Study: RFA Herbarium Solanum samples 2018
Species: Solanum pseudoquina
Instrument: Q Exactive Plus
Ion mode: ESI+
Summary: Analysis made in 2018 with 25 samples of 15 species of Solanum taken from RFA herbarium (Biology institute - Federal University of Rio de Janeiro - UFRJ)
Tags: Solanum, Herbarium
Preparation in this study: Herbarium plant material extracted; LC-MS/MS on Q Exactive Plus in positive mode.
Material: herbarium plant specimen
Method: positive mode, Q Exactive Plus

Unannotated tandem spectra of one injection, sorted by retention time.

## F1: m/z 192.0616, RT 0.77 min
100.025(4) / 110.009(13) / 128.019(100)
146.030(21) / 151.035(6)

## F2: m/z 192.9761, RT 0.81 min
101.025(3) / 107.960(100) / 111.010(7)
128.019(27) / 129.020(80) / 146.030(7)
147.031(20) / 151.949(46) / 152.036(5)
169.960(43)

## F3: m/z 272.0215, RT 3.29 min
113.964(20) / 131.974(13) / 177.021(11)
187.005(13) / 200.037(50) / 205.015(22)
210.021(100) / 226.017(10) / 228.032(53)
249.005(9)

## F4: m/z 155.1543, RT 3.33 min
72.938(32) / 90.948(10) / 113.964(100)
131.974(52) / 155.154(15)

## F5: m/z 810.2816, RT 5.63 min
71.050(5) / 85.029(13) / 121.028(5)
338.100(4) / 339.086(35) / 356.112(100)
363.254(3) / 518.163(5) / 664.216(4)
810.279(76)

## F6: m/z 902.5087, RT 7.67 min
71.050(10) / 85.029(17) / 96.995(10)
112.095(6) / 114.091(10) / 271.207(6)
293.881(6) / 574.770(6) / 884.491(14)
902.507(100)

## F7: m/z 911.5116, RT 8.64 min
71.049(9) / 85.029(13) / 129.055(10)
190.071(5) / 376.202(6) / 414.336(9)
455.048(6) / 517.507(6) / 893.496(6)
911.510(100)

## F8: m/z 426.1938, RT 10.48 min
52.961(6) / 257.084(10) / 267.067(100)
285.078(59) / 308.095(18) / 349.147(19)
367.155(24) / 385.167(76) / 408.290(15)
426.190(6)

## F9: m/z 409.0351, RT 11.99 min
83.061(6) / 263.132(2) / 267.174(13)
299.108(4) / 301.105(2) / 335.084(4)
337.081(7) / 371.062(4) / 373.058(17)
409.034(100)

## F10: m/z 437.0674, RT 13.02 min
83.061(4) / 255.185(2) / 291.162(3)
327.140(6) / 329.136(4) / 363.117(8)
365.113(13) / 399.092(5) / 401.090(20)
437.066(100)

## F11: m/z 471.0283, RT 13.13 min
83.061(3) / 289.145(2) / 325.123(3)
361.099(4) / 363.096(5) / 397.077(6)
399.073(10) / 433.051(4) / 435.050(17)
471.027(100)

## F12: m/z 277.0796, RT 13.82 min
212.016(8) / 236.052(8) / 254.063(100)
277.079(41)

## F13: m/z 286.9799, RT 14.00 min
67.999(3) / 88.022(13) / 119.994(100)
171.080(5) / 213.127(15) / 227.143(22)
269.190(16) / 286.979(2)

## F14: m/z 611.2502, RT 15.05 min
57.011(3) / 103.113(3) / 551.231(15)
611.250(100)

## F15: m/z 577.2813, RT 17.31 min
50.057(2) / 114.058(2) / 312.031(2)
313.906(2) / 413.291(2) / 476.221(4)
503.245(38) / 549.286(62) / 577.281(100)

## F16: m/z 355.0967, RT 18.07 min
57.071(50) / 100.076(11) / 156.138(100)
355.097(36)

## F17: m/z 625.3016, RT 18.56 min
452.221(7) / 477.226(9) / 492.250(6)
536.242(4) / 538.256(4) / 552.275(18)
565.278(13) / 607.255(15) / 608.261(26)
625.303(100)

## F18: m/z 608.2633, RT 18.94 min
439.203(12) / 475.212(20) / 495.266(17)
496.270(11) / 503.244(37) / 521.259(16)
548.241(20) / 549.250(44) / 551.328(12)
608.263(100)

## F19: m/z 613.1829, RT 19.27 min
91.058(52) / 239.095(26) / 240.096(19)
241.092(20) / 301.058(17) / 355.069(29)
356.070(61) / 357.068(69) / 358.068(68)
613.180(100)

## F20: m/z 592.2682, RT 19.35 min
459.217(14) / 460.226(2) / 492.252(2)
505.225(1) / 519.238(4) / 532.244(3)
533.255(18) / 560.240(2) / 577.244(3)
592.267(100)

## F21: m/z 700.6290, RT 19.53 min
55.019(34) / 89.006(27) / 115.021(20)
143.016(100) / 285.010(8) / 355.069(13)
371.101(17) / 413.308(62) / 445.120(9)
683.600(29)

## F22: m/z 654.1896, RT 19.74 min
494.151(13) / 520.130(3) / 521.135(14)
522.147(3) / 537.172(2) / 594.168(100)
654.187(60)

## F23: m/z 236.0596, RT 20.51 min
57.071(23) / 59.991(8) / 116.053(71)
172.115(100) / 236.059(32)

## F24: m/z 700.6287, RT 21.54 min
55.019(31) / 71.086(5) / 89.006(22)
105.001(6) / 115.021(20) / 143.016(100)
161.027(10) / 413.308(62) / 431.319(6)
683.603(25)

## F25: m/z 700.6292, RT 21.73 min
55.019(35) / 71.086(5) / 73.029(5)
89.006(27) / 115.021(17) / 143.016(100)
161.027(9) / 413.308(68) / 431.319(5)
683.599(28)

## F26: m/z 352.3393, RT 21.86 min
73.047(9) / 75.027(15) / 77.042(17)
91.058(29) / 93.037(40) / 97.101(6)
105.073(13) / 116.053(7) / 329.323(69)
352.339(100)

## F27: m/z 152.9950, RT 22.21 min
70.942(24) / 70.958(20) / 89.002(39)
98.008(51) / 100.015(26) / 111.969(90)
111.985(23) / 112.018(100) / 129.979(60)
152.995(22)
